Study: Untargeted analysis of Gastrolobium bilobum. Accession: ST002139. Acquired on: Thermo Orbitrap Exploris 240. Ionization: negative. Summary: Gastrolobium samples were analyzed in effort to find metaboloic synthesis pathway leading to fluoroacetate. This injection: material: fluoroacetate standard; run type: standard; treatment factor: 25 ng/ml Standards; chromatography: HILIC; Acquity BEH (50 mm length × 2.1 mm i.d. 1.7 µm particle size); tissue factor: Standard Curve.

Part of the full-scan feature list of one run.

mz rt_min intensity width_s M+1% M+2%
488.7890 2.37 1.8e5 1 - -
130.9396 2.37 1.3e5 1 - -
235.9261 2.37 1.2e5 1 - -
330.8302 2.37 8.0e4 2 - -
362.8754 2.37 7.5e4 3 - -
163.9136 2.37 6.2e4 2 - -
346.8497 2.37 6.1e4 1 - -
211.9145 2.37 6.0e4 2 - -
558.7735 2.37 5.9e4 1 - -
285.9087 2.37 5.7e4 1 - -
184.8897 2.37 4.6e4 1 - -
334.8233 2.37 4.0e4 1 - -
225.8973 2.37 4.0e4 2 - -
298.8653 2.37 3.5e4 1 - -
361.8416 2.37 3.5e4 1 - -
394.8337 2.37 2.9e4 2 - -
490.7854 2.38 1.8e5 1 - -
410.8423 2.38 1.5e5 2 - -
357.8497 2.38 1.1e5 1 - -
262.9118 2.38 1.1e5 5 - -
359.8452 2.38 8.9e4 2 - -
486.7895 2.38 8.4e4 2 - -
196.9218 2.38 7.9e4 2 - -
332.8266 2.38 7.3e4 2 - -
104.9289 2.38 6.9e4 2 - -
162.8935 2.38 5.8e4 1 - -
556.7769 2.38 5.6e4 1 - -
624.7638 2.38 4.6e4 1 - -
412.8385 2.38 4.3e4 3 - -
335.8911 2.38 4.3e4 1 - -
188.8877 2.38 3.8e4 2 - -
494.7791 2.38 3.5e4 1 - -
256.9551 2.38 3.5e4 1 - -
159.8938 2.38 3.4e4 2 - -
296.8696 2.38 3.3e4 1 - -
129.9363 2.38 2.9e4 1 - -
187.9418 2.38 1.0e5 2 - -
392.8373 2.38 8.3e4 1 - -
190.8884 2.38 6.3e4 2 - -
233.9299 2.38 3.9e4 1 - -
355.8492 2.38 3.9e4 2 - -
239.9031 2.38 3.4e4 1 - -
156.8949 2.38 3.3e4 1 - -
226.9093 2.38 6.1e4 2 - -
193.9322 2.38 5.4e4 2 - -
351.8675 2.38 4.5e4 2 - -
187.8888 2.38 3.7e4 2 - -
337.8623 2.38 2.9e4 2 - -
328.8302 2.38 5.7e4 2 - -
322.8868 2.38 4.9e4 3 - -
391.8408 2.38 3.3e4 1 - -
224.9087 2.38 3.1e4 3 - -
144.9432 2.38 2.9e4 2 - -
160.8928 2.38 2.4e4 2 - -
93.0206 2.38 1.3e5 3 - -
96.0203 2.38 4.1e4 3 - -
149.9369 2.38 4.0e4 1 - -
480.8270 2.38 2.7e4 2 - -
330.8990 2.39 1.1e5 4 - -
193.9267 2.39 5.8e4 1 - -
163.9288 2.39 2.8e4 2 - -
271.1663 2.39 2.7e4 1 - -
406.8465 2.39 1.1e5 3 - -
478.8298 2.39 7.1e4 3 - -
68.9957 2.39 5.8e4 1 - -
227.0589 2.39 5.6e4 3 - -
412.8653 2.39 2.9e4 2 - -
184.9843 2.39 2.8e4 1 - -
182.9778 2.39 6.0e4 5 - -
227.0538 2.39 4.9e4 4 - -
484.7897 2.39 2.6e4 1 - -
121.0394 2.40 3.5e4 3 - -
203.0748 2.40 2.4e4 6 - -
68.9959 2.40 7.2e4 2 - -
135.0425 2.40 3.9e4 4 - -
82.0285 2.40 2.4e4 2 - -
210.8976 2.40 3.5e4 1 - -
396.8912 2.40 1.3e5 4 - -
367.9064 2.41 4.2e4 5 - -
464.8787 2.41 5.3e4 5 - -
542.8215 2.41 4.6e4 5 - -
194.9887 2.41 3.5e4 3 - -
342.8769 2.41 2.8e4 1 - -
188.8876 2.41 2.6e4 1 - -
458.8624 2.41 2.6e4 2 - -
474.8343 2.41 9.7e4 5 - -
100.9051 2.41 7.3e4 5 - -
102.9568 2.41 4.5e4 5 - -
199.0067 2.41 2.9e4 3 - -
119.9470 2.41 2.7e4 5 - -
384.8620 2.41 5.4e4 5 - -
248.8871 2.42 6.5e4 2 - -
318.8739 2.42 2.7e4 4 - -
114.9899 2.42 2.6e4 4 - -
226.8012 2.42 4.4e4 7 - -
88.0040 2.42 2.9e4 3 - -
212.8818 2.42 2.7e4 3 - -
343.8932 2.42 2.3e4 1 - -
182.9774 2.42 6.1e4 3 - -
452.9228 2.43 4.2e4 5 - -
